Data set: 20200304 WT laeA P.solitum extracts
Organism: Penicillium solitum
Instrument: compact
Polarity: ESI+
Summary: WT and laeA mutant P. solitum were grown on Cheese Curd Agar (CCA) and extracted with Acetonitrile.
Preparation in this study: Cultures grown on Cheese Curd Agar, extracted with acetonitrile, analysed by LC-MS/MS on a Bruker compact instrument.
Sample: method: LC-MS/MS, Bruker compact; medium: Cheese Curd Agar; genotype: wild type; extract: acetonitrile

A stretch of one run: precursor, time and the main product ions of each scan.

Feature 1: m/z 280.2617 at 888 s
240.2700 : 153 | 149.1328 : 137 | 135.1163 : 101 | 128.1068 : 126 | 125.0933 : 156 | 123.1163 : 126 | 121.1009 : 252 | 119.0860 : 111 | 114.1279 : 81 | 114.0905 : 322 | 111.1181 : 135 | 111.0796 : 290 | 110.0991 : 66 | 109.1019 : 328 | 107.0849 : 390 | 105.0716 : 138 | 100.1110 : 125 | 100.0753 : 524 | 97.1026 : 607 | 97.0640 : 427 | 96.0861 : 84 | 95.0863 : 1000

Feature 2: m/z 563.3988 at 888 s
563.3929 : 374 | 561.5236 : 48 | 561.3970 : 1000 | 310.3083 : 44 | 284.2988 : 39 | 283.2910 : 41 | 282.8630 : 36 | 282.2786 : 123 | 281.2936 : 50 | 256.2622 : 49 | 247.3135 : 31 | 226.9497 : 35 | 118.9730 : 33

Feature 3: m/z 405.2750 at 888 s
390.2186 : 127 | 389.2254 : 124 | 349.1957 : 150 | 342.1815 : 132 | 294.1493 : 155 | 293.1373 : 223 | 283.2888 : 155 | 250.1865 : 150 | 217.0451 : 143 | 207.0954 : 130 | 197.1162 : 202 | 196.1124 : 1000 | 194.1127 : 143 | 184.8892 : 194 | 165.0259 : 153 | 155.0640 : 140 | 149.0236 : 236 | 142.0653 : 124 | 133.1140 : 171 | 119.0818 : 199 | 111.0113 : 148 | 98.0310 : 132

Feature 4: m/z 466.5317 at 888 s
466.5344 : 1000 | 464.3586 : 62 | 464.3204 : 67 | 419.2605 : 34 | 337.2307 : 56 | 320.2600 : 55 | 264.0183 : 27 | 256.9917 : 30 | 254.1016 : 29 | 225.0410 : 39 | 215.0424 : 37 | 204.0922 : 27 | 190.0350 : 27 | 186.1020 : 28 | 184.8823 : 36 | 177.0069 : 31 | 172.1153 : 76 | 170.1184 : 37 | 152.1192 : 42 | 137.0902 : 43 | 135.0010 : 33 | 129.9874 : 56

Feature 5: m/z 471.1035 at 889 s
471.1080 : 75 | 286.0374 : 38 | 174.1126 : 32 | 173.1190 : 91 | 172.1152 : 1000 | 128.1462 : 46 | 117.0549 : 61 | 116.0528 : 669

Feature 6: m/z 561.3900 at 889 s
559.5164 : 341 | 559.4556 : 601 | 559.4086 : 1000 | 460.8031 : 162 | 437.1988 : 162 | 318.2296 : 207 | 315.9939 : 159 | 291.2118 : 171 | 286.0076 : 189 | 282.2838 : 558 | 281.2974 : 296 | 256.2689 : 259 | 245.2190 : 156 | 224.0641 : 149 | 220.1648 : 165 | 145.9617 : 159 | 139.1139 : 156 | 137.0523 : 156 | 131.0995 : 256 | 129.9900 : 223 | 119.9575 : 171 | 115.9705 : 149

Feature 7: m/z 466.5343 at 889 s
466.5349 : 1000 | 464.3623 : 29 | 464.3109 : 110 | 427.2685 : 30 | 345.0134 : 38 | 335.3271 : 30 | 320.2535 : 37 | 318.2332 : 48 | 282.1042 : 33 | 272.9971 : 36 | 197.0226 : 29 | 185.1201 : 28 | 184.8884 : 39 | 172.1164 : 31 | 171.0471 : 34 | 170.1217 : 53 | 123.1179 : 29 | 122.1044 : 27 | 116.0548 : 72 | 111.1175 : 29 | 107.0920 : 27 | 99.1171 : 33

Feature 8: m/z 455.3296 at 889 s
455.3294 : 1000 | 453.3279 : 116 | 438.3795 : 66 | 395.3518 : 66 | 375.9970 : 68 | 347.1080 : 62 | 329.0967 : 66 | 320.2690 : 99 | 320.2394 : 70 | 318.2474 : 222 | 303.9074 : 69 | 283.2645 : 65 | 276.1081 : 62 | 272.9857 : 87 | 236.9389 : 64 | 225.1926 : 82 | 198.0186 : 68 | 188.0147 : 70 | 179.0158 : 85 | 145.1033 : 74 | 121.1031 : 83 | 118.9703 : 291

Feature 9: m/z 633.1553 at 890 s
633.1536 : 560 | 631.5991 : 259 | 631.5494 : 271 | 631.4696 : 1000 | 631.2845 : 345 | 609.7509 : 284 | 437.2355 : 474 | 379.7333 : 276 | 370.2126 : 297 | 341.1468 : 435 | 334.2329 : 302 | 320.2515 : 263 | 318.2314 : 314 | 309.2867 : 263 | 302.1776 : 254 | 272.9311 : 254 | 226.9523 : 474 | 162.9048 : 271 | 158.9613 : 409 | 129.9872 : 319 | 108.0820 : 267 | 101.0563 : 439

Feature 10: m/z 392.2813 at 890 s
372.3375 : 53 | 325.1216 : 61 | 317.1691 : 53 | 285.0678 : 58 | 280.1573 : 100 | 270.1198 : 46 | 256.2767 : 54 | 226.9475 : 48 | 221.9755 : 48 | 218.0825 : 46 | 194.1105 : 60 | 185.0107 : 88 | 171.0063 : 56 | 169.0397 : 137 | 168.0280 : 1000 | 163.1734 : 50 | 149.0239 : 76 | 145.9155 : 49 | 145.0957 : 53 | 145.0074 : 50 | 126.0462 : 63 | 124.0406 : 329

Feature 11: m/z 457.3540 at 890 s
457.3488 : 1000 | 455.3254 : 94 | 455.2822 : 12 | 419.1106 : 11 | 387.2927 : 11 | 320.2541 : 40 | 313.1534 : 19 | 304.9204 : 11 | 283.2629 : 14 | 256.2661 : 13 | 221.9960 : 11 | 217.1227 : 11 | 200.0530 : 11 | 199.9887 : 12 | 185.0267 : 12 | 184.9008 : 13 | 175.0314 : 15 | 171.1087 : 12 | 167.1060 : 18 | 151.0949 : 12 | 129.9884 : 23 | 118.9729 : 42

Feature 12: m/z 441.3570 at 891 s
441.3564 : 1000 | 439.3517 : 58 | 439.3005 : 42 | 439.2140 : 71 | 378.2905 : 29 | 367.1200 : 31 | 364.7693 : 30 | 316.1275 : 33 | 283.1447 : 33 | 232.0895 : 29 | 229.1229 : 36 | 184.8891 : 50 | 184.0274 : 32 | 181.0119 : 33 | 174.0043 : 33 | 171.0762 : 32 | 168.0489 : 34 | 160.0753 : 38 | 159.1334 : 36 | 158.9635 : 39 | 158.0157 : 42 | 113.0847 : 28

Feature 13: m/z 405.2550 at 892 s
403.2544 : 161 | 391.2413 : 241 | 387.2413 : 205 | 335.2346 : 121 | 334.1656 : 114 | 317.1784 : 123 | 294.1575 : 125 | 293.1342 : 522 | 285.2704 : 139 | 284.2622 : 435 | 263.0209 : 106 | 196.1124 : 1000 | 184.8894 : 142 | 183.1190 : 104 | 170.9970 : 116 | 149.0210 : 135 | 142.0561 : 190 | 133.0970 : 104 | 129.9849 : 104 | 119.0859 : 283 | 113.0323 : 106 | 112.0492 : 104

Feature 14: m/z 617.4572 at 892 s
617.4625 : 1000 | 615.5907 : 19 | 615.5044 : 31 | 615.4597 : 34 | 615.4159 : 24 | 615.3118 : 40 | 516.3699 : 16 | 479.2430 : 17 | 470.2821 : 19 | 429.2953 : 19 | 412.2480 : 20 | 337.0141 : 16 | 334.2284 : 20 | 320.2820 : 35 | 318.2479 : 93 | 303.1137 : 17 | 251.0623 : 17 | 234.2017 : 19 | 210.9116 : 22 | 177.1067 : 16 | 133.0886 : 25 | 116.0485 : 17

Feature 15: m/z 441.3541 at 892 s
441.3548 : 1000 | 439.4975 : 31 | 439.2541 : 37 | 439.2284 : 40 | 439.1982 : 25 | 375.2061 : 27 | 329.0970 : 23 | 325.3403 : 24 | 317.1376 : 23 | 315.1166 : 34 | 306.2249 : 22 | 297.9565 : 23 | 269.0815 : 23 | 232.0889 : 32 | 199.0029 : 56 | 194.1145 : 22 | 184.0188 : 24 | 176.9937 : 27 | 172.1632 : 27 | 170.0073 : 31 | 146.9099 : 30 | 133.0868 : 48

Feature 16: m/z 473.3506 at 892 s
473.3435 : 1000 | 471.3637 : 30 | 471.1239 : 14 | 288.0291 : 14 | 174.1138 : 25 | 173.1186 : 57 | 172.1144 : 391 | 128.1440 : 26 | 116.0530 : 245

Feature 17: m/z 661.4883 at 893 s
661.4884 : 1000 | 659.4905 : 103 | 659.4300 : 68 | 659.3701 : 65 | 659.2755 : 39 | 658.4343 : 65 | 563.3969 : 45 | 454.3493 : 53 | 447.2435 : 41 | 369.2760 : 63 | 361.2333 : 76 | 351.2141 : 42 | 350.8735 : 39 | 342.2312 : 41 | 334.2778 : 47 | 324.9232 : 55 | 322.7259 : 46 | 310.2758 : 39 | 277.2080 : 46 | 255.9266 : 44 | 116.0819 : 49 | 115.0727 : 126

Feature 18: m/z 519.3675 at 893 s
519.3697 : 281 | 517.3711 : 1000

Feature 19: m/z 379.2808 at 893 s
379.2766 : 1000 | 377.2806 : 140 | 377.2518 : 103 | 371.8582 : 114 | 274.0974 : 109 | 267.1658 : 101 | 236.9589 : 101 | 226.0410 : 105 | 214.0307 : 97 | 210.1074 : 114 | 198.9951 : 107 | 198.0405 : 109 | 195.0921 : 101 | 191.0655 : 97 | 189.0116 : 176 | 184.9906 : 197 | 174.0216 : 131 | 169.0249 : 124 | 149.0177 : 116 | 135.0032 : 264 | 121.0626 : 120 | 101.0828 : 137

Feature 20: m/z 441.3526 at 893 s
441.3521 : 1000 | 439.2480 : 33 | 439.2174 : 34 | 425.2434 : 25 | 368.8791 : 25 | 347.2018 : 28 | 331.1149 : 26 | 329.1125 : 24 | 324.2833 : 22 | 311.2915 : 23 | 309.2669 : 28 | 269.8885 : 24 | 250.1557 : 22 | 233.2038 : 25 | 193.1797 : 32 | 189.0177 : 54 | 183.9946 : 35 | 182.1550 : 25 | 167.1066 : 25 | 130.0104 : 23 | 128.1245 : 24 | 99.1192 : 22

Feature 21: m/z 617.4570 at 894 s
617.4589 : 1000 | 615.4487 : 52 | 615.3386 : 30 | 614.6406 : 28 | 467.8029 : 24 | 454.1497 : 23 | 359.0603 : 22 | 338.9059 : 21 | 321.2544 : 38 | 319.2672 : 23 | 319.2384 : 25 | 318.2580 : 48 | 318.2350 : 50 | 291.0086 : 22 | 277.2252 : 47 | 233.2186 : 25 | 233.1825 : 26 | 205.1674 : 22 | 184.8875 : 23 | 172.0272 : 22 | 151.0775 : 26 | 121.1045 : 29

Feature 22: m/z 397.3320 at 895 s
397.3284 : 1000 | 369.0479 : 90 | 339.2246 : 95 | 311.2962 : 124 | 309.3188 : 68 | 287.0981 : 97 | 286.9398 : 75 | 272.8837 : 66 | 257.1015 : 69 | 253.1017 : 68 | 239.9875 : 72 | 226.9477 : 75 | 220.0781 : 102 | 191.1106 : 66 | 186.0255 : 84 | 184.0051 : 86 | 174.0100 : 78 | 167.9934 : 71 | 166.9940 : 77 | 157.0282 : 77 | 135.0018 : 78 | 121.0273 : 74

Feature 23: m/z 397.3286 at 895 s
397.3307 : 1000 | 395.2079 : 111 | 355.1828 : 73 | 353.3575 : 70 | 339.3044 : 78 | 333.1813 : 76 | 310.3301 : 73 | 309.2704 : 103 | 269.2314 : 85 | 251.1859 : 102 | 215.0204 : 79 | 192.0719 : 90 | 189.0197 : 88 | 184.9800 : 78 | 184.0223 : 78 | 163.0296 : 79 | 156.1392 : 76 | 156.0329 : 81 | 155.0049 : 100 | 113.0590 : 81 | 112.0468 : 69 | 95.0851 : 127

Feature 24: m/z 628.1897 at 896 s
626.3938 : 613 | 625.3864 : 1000 | 372.0958 : 81 | 371.1274 : 97 | 371.0934 : 102 | 359.0315 : 124 | 357.0653 : 183 | 356.0712 : 304 | 355.0704 : 929 | 341.0186 : 217 | 301.0583 : 110 | 299.0620 : 390 | 297.0810 : 81 | 285.0093 : 221 | 283.0481 : 90 | 282.0685 : 87 | 281.0531 : 139 | 268.9919 : 84 | 267.0062 : 204 | 226.0426 : 86 | 223.0597 : 560 | 129.9844 : 89

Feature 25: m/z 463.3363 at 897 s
461.3683 : 317 | 461.3355 : 435 | 461.3024 : 700 | 366.4053 : 135 | 351.2116 : 258 | 338.2483 : 273 | 337.2839 : 138 | 337.2341 : 1000 | 324.2560 : 121 | 318.7897 : 140 | 253.0038 : 118 | 252.1098 : 128 | 211.1087 : 128 | 210.1058 : 145 | 205.0342 : 133 | 191.1143 : 121 | 184.8858 : 157 | 179.0201 : 135 | 149.0258 : 157 | 141.0577 : 159 | 133.0872 : 159 | 129.9842 : 249

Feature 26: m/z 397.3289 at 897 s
397.3270 : 1000 | 312.8414 : 36 | 311.2934 : 96 | 311.1772 : 39 | 309.2697 : 36 | 298.2947 : 36 | 289.1981 : 38 | 287.0857 : 42 | 260.0480 : 37 | 211.1239 : 52 | 210.9964 : 42 | 200.0307 : 43 | 199.0129 : 52 | 196.0594 : 46 | 185.0056 : 36 | 183.0217 : 35 | 158.9642 : 53 | 140.1429 : 36 | 134.9986 : 46 | 119.0859 : 58 | 116.0529 : 52 | 105.0290 : 42

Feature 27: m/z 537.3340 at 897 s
537.3369 : 1000 | 535.4728 : 18 | 535.3832 : 9 | 535.3647 : 9 | 523.4276 : 15 | 522.2817 : 9 | 495.3434 : 8 | 489.8128 : 14 | 471.7888 : 8 | 457.3045 : 9 | 453.7901 : 22 | 451.3477 : 8 | 402.0634 : 9 | 378.0607 : 8 | 362.9500 : 8 | 354.9115 : 9 | 345.9161 : 9 | 327.0022 : 8 | 304.2570 : 8 | 282.2781 : 10 | 265.9578 : 26 | 198.2216 : 24

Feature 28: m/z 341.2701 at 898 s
339.1279 : 806 | 296.3161 : 661 | 269.0414 : 710 | 257.0550 : 774 | 242.2453 : 645 | 205.1779 : 613 | 199.1915 : 1000 | 189.0168 : 806 | 185.0708 : 758 | 180.9973 : 629 | 168.9622 : 629 | 168.0414 : 806 | 162.9966 : 661 | 161.0172 : 694 | 158.1054 : 806 | 158.0223 : 903 | 154.9874 : 645 | 135.0054 : 613 | 109.1049 : 645 | 105.0356 : 838 | 100.0739 : 758 | 98.1071 : 871

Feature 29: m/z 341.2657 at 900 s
339.2584 : 444 | 339.1337 : 333 | 302.2981 : 306 | 298.3139 : 306 | 258.2960 : 375 | 207.0995 : 306 | 193.8903 : 271 | 190.9984 : 278 | 182.1943 : 278 | 178.1689 : 396 | 155.0231 : 278 | 152.9711 : 403 | 146.9963 : 299 | 140.0713 : 354 | 121.1037 : 1000 | 117.9579 : 264 | 115.1039 : 500 | 114.0900 : 368 | 113.0605 : 368 | 102.0941 : 320 | 98.1050 : 542 | 97.1055 : 327

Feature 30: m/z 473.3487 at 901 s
473.3469 : 1000 | 471.3512 : 29 | 471.0939 : 7 | 288.0335 : 9 | 286.0319 : 14 | 220.9399 : 6 | 203.1002 : 6 | 199.1503 : 6 | 196.1173 : 7 | 184.8937 : 11 | 174.1151 : 8 | 173.1161 : 27 | 172.1147 : 165 | 154.1000 : 6 | 150.0101 : 6 | 135.0029 : 10 | 129.9829 : 8 | 128.1418 : 14 | 119.0563 : 6 | 118.0454 : 6 | 117.0562 : 9 | 116.0537 : 87

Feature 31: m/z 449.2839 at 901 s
449.2867 : 1000 | 447.3701 : 11 | 447.2681 : 7 | 339.1745 : 8 | 337.1599 : 22 | 293.2544 : 7 | 224.1234 : 10 | 199.0898 : 7 | 191.1432 : 7 | 191.0316 : 9 | 182.8847 : 7 | 176.0750 : 7 | 169.9957 : 22 | 169.0020 : 12 | 167.9921 : 108 | 156.0842 : 7 | 142.9990 : 11 | 121.1111 : 8 | 120.9820 : 8 | 112.0586 : 9 | 109.0080 : 8 | 97.0978 : 7

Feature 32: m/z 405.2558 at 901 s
405.2587 : 1000 | 403.2647 : 21 | 365.1318 : 18 | 336.2645 : 32 | 294.1337 : 19 | 293.1461 : 59 | 293.1318 : 61 | 284.2628 : 22 | 283.2608 : 21 | 237.0153 : 17 | 232.1239 : 19 | 228.0882 : 20 | 211.1615 : 17 | 196.1142 : 74 | 156.0655 : 21 | 155.1025 : 18 | 155.0642 : 34 | 142.0596 : 28 | 135.0034 : 24 | 134.0199 : 21 | 112.0463 : 19 | 106.0734 : 19

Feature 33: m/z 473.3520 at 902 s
473.3449 : 1000 | 471.3695 : 37 | 471.1466 : 6 | 471.1051 : 11 | 431.0158 : 5 | 287.1169 : 5 | 286.0552 : 8 | 286.0294 : 10 | 260.0316 : 7 | 249.0408 : 5 | 225.0070 : 5 | 208.0927 : 8 | 197.1099 : 6 | 184.8861 : 8 | 174.1105 : 9 | 173.1146 : 15 | 172.1150 : 165 | 128.1439 : 13 | 118.0551 : 5 | 117.0594 : 11 | 116.0529 : 101

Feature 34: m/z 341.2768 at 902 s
271.1524 : 603 | 257.3026 : 641 | 256.2685 : 975 | 254.0811 : 564 | 240.2261 : 590 | 229.9024 : 628 | 227.1529 : 924 | 207.0150 : 590 | 190.0128 : 590 | 186.0993 : 590 | 179.9483 : 680 | 167.1394 : 552 | 149.0113 : 564 | 147.1218 : 731 | 136.0130 : 628 | 135.0042 : 936 | 123.1154 : 552 | 122.1049 : 641 | 109.1007 : 628 | 107.0451 : 705 | 106.0709 : 616 | 97.1109 : 1000

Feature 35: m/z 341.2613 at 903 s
341.2664 : 1000 | 296.2859 : 132 | 293.0553 : 150 | 258.2653 : 243 | 257.2649 : 736 | 256.2699 : 390 | 218.0728 : 116 | 217.1912 : 124 | 198.1028 : 132 | 194.9919 : 124 | 184.8941 : 185 | 161.0146 : 119 | 152.1414 : 127 | 148.1305 : 124 | 142.9922 : 135 | 135.0870 : 198 | 135.0022 : 201 | 114.0920 : 177 | 107.9630 : 208 | 100.0779 : 121 | 98.1061 : 129 | 95.0841 : 135

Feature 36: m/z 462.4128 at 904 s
460.3634 : 662 | 419.2376 : 394 | 351.2086 : 1000 | 339.2129 : 394 | 323.1087 : 387 | 316.2106 : 352 | 282.2788 : 402 | 272.0800 : 366 | 220.1384 : 359 | 195.1092 : 408 | 191.0130 : 366 | 182.0929 : 465 | 167.9875 : 366 | 158.9598 : 577 | 151.0990 : 408 | 149.0233 : 402 | 141.1394 : 345 | 139.0377 : 683 | 133.0893 : 902 | 132.9865 : 352 | 111.1321 : 437 | 97.0971 : 789

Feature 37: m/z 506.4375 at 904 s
504.3500 : 453 | 504.3146 : 385 | 437.2047 : 777 | 402.0034 : 385 | 307.2118 : 399 | 265.2502 : 358 | 239.1606 : 344 | 216.9306 : 344 | 213.1203 : 338 | 212.1273 : 338 | 187.9555 : 338 | 180.0327 : 412 | 172.1141 : 892 | 169.0486 : 419 | 165.0799 : 358 | 139.0809 : 344 | 133.0840 : 1000 | 129.9844 : 412 | 116.0541 : 851 | 97.1021 : 912 | 95.0856 : 358 | 95.0446 : 338

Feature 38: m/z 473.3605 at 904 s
471.4338 : 98 | 471.3580 : 172 | 471.3149 : 112 | 471.1262 : 83 | 287.0540 : 49 | 286.0508 : 48 | 280.9569 : 51 | 208.0768 : 57 | 202.8637 : 53 | 194.1100 : 73 | 174.1113 : 139 | 172.1153 : 976 | 167.1081 : 52 | 151.0784 : 60 | 146.9998 : 59 | 135.0026 : 58 | 128.1442 : 93 | 118.0558 : 77 | 117.0703 : 57 | 116.0520 : 1000

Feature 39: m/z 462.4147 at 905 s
460.4232 : 301 | 460.3739 : 370 | 460.3271 : 306 | 320.2471 : 341 | 318.2499 : 330 | 288.1389 : 295 | 262.1648 : 347 | 226.9374 : 266 | 225.0521 : 330 | 218.1021 : 283 | 184.8857 : 358 | 172.1212 : 381 | 163.0489 : 353 | 151.0375 : 335 | 137.0734 : 283 | 135.1221 : 318 | 133.0859 : 1000 | 129.9825 : 370 | 120.9933 : 439 | 111.1223 : 486 | 109.1003 : 410 | 95.0868 : 503

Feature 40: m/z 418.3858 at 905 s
416.3295 : 922 | 352.2604 : 461 | 350.2246 : 494 | 345.1628 : 494 | 260.2054 : 494 | 256.1236 : 472 | 251.1267 : 472 | 247.0401 : 483 | 216.8323 : 494 | 214.0505 : 629 | 210.9580 : 483 | 206.9756 : 517 | 183.0339 : 663 | 178.9999 : 1000 | 153.0205 : 629 | 139.0480 : 528 | 134.9974 : 573 | 129.9924 : 809 | 119.0800 : 506 | 109.1076 : 438 | 97.1008 : 753 | 95.0864 : 528

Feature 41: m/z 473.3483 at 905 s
473.3456 : 1000 | 471.3497 : 27 | 429.0682 : 5 | 336.2540 : 6 | 335.2421 : 6 | 318.2589 : 6 | 288.0315 : 10 | 286.0310 : 8 | 236.9874 : 7 | 232.1120 : 7 | 195.1326 : 5 | 174.1108 : 10 | 173.1176 : 24 | 172.1152 : 145 | 168.1344 : 6 | 133.1041 : 6 | 129.9937 : 6 | 128.1421 : 7 | 118.0539 : 6 | 117.0582 : 8 | 116.0528 : 79

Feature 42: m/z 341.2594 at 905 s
341.2629 : 1000 | 325.3268 : 87 | 258.2685 : 96 | 257.2848 : 72 | 256.2617 : 183 | 251.9119 : 85 | 212.1344 : 66 | 202.2219 : 79 | 195.0541 : 69 | 187.1026 : 68 | 183.1442 : 80 | 171.0037 : 63 | 170.1624 : 75 | 139.0010 : 77 | 135.0152 : 69 | 135.0030 : 65 | 115.9667 : 99 | 102.0934 : 70 | 100.0796 : 134 | 97.1014 : 138 | 96.0894 : 80 | 95.0856 : 85

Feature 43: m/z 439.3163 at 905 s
437.1909 : 1000 | 374.2386 : 135 | 355.1788 : 146 | 327.0841 : 138 | 303.1193 : 122 | 268.0868 : 119 | 261.2267 : 141 | 241.1908 : 170 | 237.0034 : 119 | 235.0870 : 143 | 198.0145 : 146 | 195.1219 : 170 | 186.9734 : 116 | 181.0853 : 281 | 169.0200 : 122 | 167.0026 : 165 | 155.1102 : 143 | 149.0940 : 127 | 142.9991 : 141 | 129.9883 : 333 | 123.1181 : 151 | 116.0522 : 116

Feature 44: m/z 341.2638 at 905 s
341.2653 : 1000 | 339.2621 : 77 | 265.1862 : 90 | 264.0508 : 88 | 257.2669 : 210 | 256.2672 : 101 | 233.0860 : 90 | 231.1757 : 79 | 213.1386 : 100 | 179.1015 : 63 | 177.1774 : 69 | 174.0047 : 80 | 166.1334 : 66 | 158.9771 : 90 | 158.1484 : 67 | 155.1055 : 66 | 152.9912 : 63 | 125.0856 : 69 | 113.1135 : 69 | 100.0743 : 67 | 97.1018 : 112 | 97.0632 : 107

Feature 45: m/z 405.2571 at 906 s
405.2606 : 1000 | 391.2242 : 16 | 390.2404 : 14 | 336.2544 : 23 | 294.1344 : 14 | 293.1349 : 42 | 292.1454 : 14 | 285.2383 : 12 | 284.2733 : 14 | 249.1635 : 19 | 210.0087 : 12 | 197.1134 : 23 | 196.1143 : 92 | 169.0039 : 12 | 165.0182 : 16 | 142.0644 : 13 | 135.0023 : 16 | 129.9848 : 16 | 120.0906 : 12 | 119.0844 : 35 | 112.0548 : 13 | 95.0849 : 13

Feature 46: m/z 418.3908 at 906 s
416.3242 : 790 | 406.2557 : 581 | 405.2419 : 876 | 390.2294 : 819 | 326.3189 : 476 | 323.9432 : 467 | 305.1886 : 629 | 293.1325 : 457 | 288.1932 : 467 | 285.2900 : 609 | 283.2517 : 495 | 224.1006 : 457 | 216.9319 : 562 | 164.1220 : 457 | 157.0797 : 743 | 151.1006 : 857 | 138.0539 : 476 | 125.0926 : 571 | 124.1148 : 438 | 116.0484 : 448 | 107.0653 : 476 | 97.1026 : 1000

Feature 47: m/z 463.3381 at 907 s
463.3377 : 1000 | 461.3025 : 451 | 422.2396 : 137 | 406.2195 : 69 | 375.2518 : 69 | 361.2038 : 86 | 357.1946 : 66 | 351.2170 : 425 | 337.1520 : 83 | 304.1749 : 66 | 303.1800 : 57 | 232.0912 : 60 | 225.0341 : 59 | 210.1104 : 138 | 199.0178 : 90 | 187.0587 : 63 | 186.0880 : 61 | 161.1544 : 56 | 158.9951 : 92 | 133.0874 : 91 | 119.0833 : 527 | 112.0500 : 75

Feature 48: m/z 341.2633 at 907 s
341.2673 : 1000 | 339.3439 : 77 | 339.2886 : 223 | 339.2103 : 69 | 298.2993 : 80 | 297.1727 : 75 | 281.2657 : 74 | 277.1682 : 75 | 257.2671 : 81 | 252.2368 : 75 | 208.2130 : 75 | 190.0685 : 81 | 189.0568 : 71 | 157.1060 : 83 | 135.1010 : 118 | 134.0943 : 121 | 130.0352 : 74 | 107.0838 : 71 | 106.0633 : 90 | 105.0367 : 108 | 100.0771 : 74 | 95.0857 : 74

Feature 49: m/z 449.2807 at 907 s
447.4318 : 149 | 447.3531 : 575 | 447.3090 : 395 | 447.2753 : 430 | 447.2025 : 502 | 447.1555 : 129 | 446.3548 : 112 | 435.3686 : 182 | 304.2475 : 132 | 303.2646 : 283 | 303.2487 : 270 | 302.2484 : 259 | 266.1115 : 118 | 239.1554 : 145 | 236.1241 : 121 | 217.1111 : 165 | 185.1290 : 125 | 179.1809 : 116 | 177.1190 : 140 | 167.9948 : 1000 | 133.0877 : 140 | 126.1338 : 147

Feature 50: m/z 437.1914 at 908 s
437.1965 : 1000 | 435.4115 : 33 | 435.2845 : 45 | 340.1916 : 35 | 332.2103 : 30 | 331.1772 : 30 | 318.2386 : 53 | 303.1250 : 33 | 279.1143 : 33 | 256.2872 : 31 | 251.0865 : 31 | 250.9888 : 30 | 243.1002 : 41 | 239.1382 : 30 | 232.9731 : 65 | 189.1619 : 31 | 163.0022 : 28 | 140.0681 : 37 | 129.9850 : 31 | 119.0904 : 28 | 115.9624 : 28 | 109.1009 : 28

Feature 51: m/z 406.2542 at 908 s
406.2568 : 1000 | 404.2471 : 18 | 333.2097 : 19 | 328.3180 : 15 | 305.1721 : 21 | 301.3026 : 14 | 294.1453 : 18 | 293.1474 : 36 | 288.1822 : 19 | 288.1627 : 15 | 246.1247 : 16 | 230.2373 : 15 | 212.1375 : 16 | 210.1242 : 25 | 197.1142 : 14 | 196.1143 : 81 | 189.0909 : 14 | 184.8868 : 46 | 182.0454 : 17 | 142.0557 : 15 | 120.0848 : 17 | 119.0835 : 20

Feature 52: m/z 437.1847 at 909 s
435.2759 : 850 | 371.1691 : 650 | 348.1785 : 550 | 347.2517 : 537 | 334.1719 : 613 | 327.0880 : 688 | 304.1349 : 1000 | 232.9780 : 713 | 231.1972 : 563 | 212.1145 : 525 | 197.0327 : 500 | 194.1349 : 600 | 194.0333 : 500 | 177.0209 : 600 | 167.1063 : 525 | 158.0060 : 563 | 154.1186 : 550 | 129.9858 : 988 | 128.0696 : 925 | 125.0598 : 525 | 115.9656 : 525 | 109.1113 : 613

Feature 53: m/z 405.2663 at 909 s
403.3979 : 216 | 390.2142 : 149 | 385.3170 : 146 | 349.1872 : 159 | 334.2309 : 203 | 294.1388 : 203 | 293.1334 : 502 | 284.2685 : 248 | 196.1099 : 1000 | 193.0526 : 213 | 184.8899 : 375 | 171.0684 : 311 | 159.0745 : 146 | 155.0650 : 359 | 149.0222 : 203 | 142.0599 : 267 | 133.0829 : 143 | 133.0625 : 152 | 129.0205 : 149 | 119.0830 : 232 | 110.1033 : 156 | 109.0976 : 162

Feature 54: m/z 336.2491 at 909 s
320.2407 : 393 | 257.2686 : 393 | 196.1411 : 514 | 180.1001 : 371 | 172.0903 : 671 | 151.8486 : 357 | 135.1145 : 1000 | 135.0024 : 550 | 134.0937 : 771 | 129.9867 : 357 | 128.1132 : 857 | 125.1012 : 486 | 121.0997 : 479 | 114.0921 : 350 | 111.1219 : 600 | 109.1006 : 622 | 107.0928 : 350 | 100.0758 : 571 | 97.1013 : 893 | 97.0667 : 371 | 96.0863 : 450 | 95.0872 : 622

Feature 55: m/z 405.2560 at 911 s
405.2616 : 1000 | 390.2286 : 17 | 390.2007 : 16 | 352.2716 : 22 | 334.1728 : 17 | 319.2040 : 18 | 293.1336 : 53 | 284.2680 : 17 | 232.0956 : 18 | 207.9898 : 17 | 203.0130 : 14 | 196.1152 : 76 | 189.0871 : 14 | 184.8938 : 26 | 174.9845 : 16 | 160.0807 : 13 | 156.9874 : 14 | 149.0188 : 26 | 135.0075 : 21 | 119.1092 : 15 | 119.0875 : 25 | 96.0771 : 13

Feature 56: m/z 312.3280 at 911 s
312.3282 : 1000 | 296.2094 : 138 | 270.2819 : 311 | 256.2161 : 75 | 187.1757 : 104 | 172.0036 : 76 | 169.1268 : 93 | 161.0971 : 80 | 158.1476 : 62 | 140.0049 : 64 | 135.1152 : 149 | 133.1027 : 75 | 130.1319 : 76 | 120.9865 : 73 | 118.9750 : 109 | 111.0787 : 64 | 110.1025 : 71 | 109.1010 : 67 | 105.0821 : 89 | 97.1047 : 136 | 97.0663 : 78 | 95.0880 : 200

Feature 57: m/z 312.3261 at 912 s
312.3254 : 1000 | 270.3363 : 75 | 270.2859 : 91 | 255.1539 : 63 | 193.1639 : 66 | 186.8744 : 57 | 144.1374 : 110 | 135.0459 : 63 | 133.1128 : 57 | 130.1236 : 76 | 126.9656 : 61 | 126.1328 : 54 | 119.0831 : 71 | 116.1130 : 114 | 114.1001 : 75 | 113.1350 : 69 | 107.9670 : 71 | 107.0878 : 53 | 103.0939 : 62 | 102.0895 : 182 | 97.0591 : 70 | 95.0866 : 131

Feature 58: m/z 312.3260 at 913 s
312.3279 : 1000 | 292.2193 : 126 | 285.8478 : 133 | 271.2763 : 128 | 270.2691 : 151 | 214.2151 : 173 | 186.1782 : 207 | 167.0762 : 114 | 158.1755 : 143 | 138.1032 : 106 | 135.1334 : 119 | 135.1164 : 114 | 135.0440 : 119 | 133.1045 : 109 | 115.0938 : 106 | 105.0769 : 119 | 105.0297 : 141 | 104.9880 : 165 | 102.0921 : 617 | 98.9837 : 151 | 97.1007 : 133 | 95.0852 : 430

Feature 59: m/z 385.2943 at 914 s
385.2936 : 1000 | 383.3134 : 20 | 344.2411 : 9 | 318.2374 : 12 | 296.3340 : 7 | 294.3217 : 23 | 258.1043 : 9 | 256.2729 : 14 | 218.0711 : 8 | 215.1638 : 16 | 214.1609 : 157 | 212.0771 : 11 | 199.1339 : 22 | 198.1170 : 8 | 198.0398 : 10 | 187.1211 : 8 | 184.0253 : 12 | 160.0038 : 7 | 158.0895 : 13 | 157.0115 : 8 | 120.9893 : 8 | 116.0560 : 15

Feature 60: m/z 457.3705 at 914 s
455.3647 : 1000 | 455.2870 : 117 | 455.2537 : 103 | 439.3591 : 105 | 320.2684 : 296 | 319.9608 : 141 | 319.2641 : 117 | 315.1192 : 138 | 311.2106 : 134 | 302.1370 : 141 | 282.1507 : 112 | 252.8973 : 134 | 252.0141 : 105 | 233.1914 : 110 | 189.0146 : 177 | 152.1473 : 110 | 139.0736 : 107 | 135.0049 : 115 | 133.1018 : 122 | 129.9882 : 191 | 125.0229 : 122 | 118.9711 : 251

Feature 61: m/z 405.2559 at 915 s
405.2613 : 1000 | 403.2302 : 12 | 390.2256 : 18 | 338.2677 : 14 | 331.1620 : 16 | 297.1450 : 16 | 294.1333 : 14 | 293.1744 : 18 | 293.1391 : 64 | 289.2283 : 15 | 283.2902 : 15 | 283.0560 : 13 | 208.1446 : 13 | 199.0881 : 12 | 196.1108 : 39 | 189.9238 : 15 | 180.0790 : 12 | 162.9860 : 12 | 142.0581 : 26 | 119.0853 : 38 | 113.0535 : 15 | 112.0478 : 39

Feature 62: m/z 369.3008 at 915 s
369.2993 : 1000 | 326.3492 : 90 | 325.3278 : 137 | 324.3290 : 637 | 314.1974 : 73 | 310.2408 : 78 | 301.1641 : 81 | 283.2597 : 93 | 282.2845 : 63 | 236.1909 : 62 | 232.0986 : 101 | 227.1387 : 107 | 210.1871 : 96 | 196.1595 : 59 | 167.0714 : 60 | 161.0127 : 84 | 140.0752 : 59 | 135.0074 : 73 | 129.9857 : 86 | 111.0397 : 110 | 102.0755 : 70 | 101.0605 : 100

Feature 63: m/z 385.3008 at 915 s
383.3231 : 141 | 383.3031 : 174 | 345.2105 : 69 | 324.3114 : 69 | 318.2475 : 148 | 295.3122 : 69 | 294.3104 : 208 | 250.1111 : 69 | 227.0882 : 87 | 224.0630 : 72 | 215.1625 : 92 | 214.1590 : 1000 | 212.0658 : 147 | 211.9366 : 104 | 201.9567 : 73 | 201.9363 : 124 | 199.1374 : 224 | 184.0287 : 84 | 174.0077 : 77 | 172.1137 : 157 | 116.0524 : 109 | 107.0483 : 84
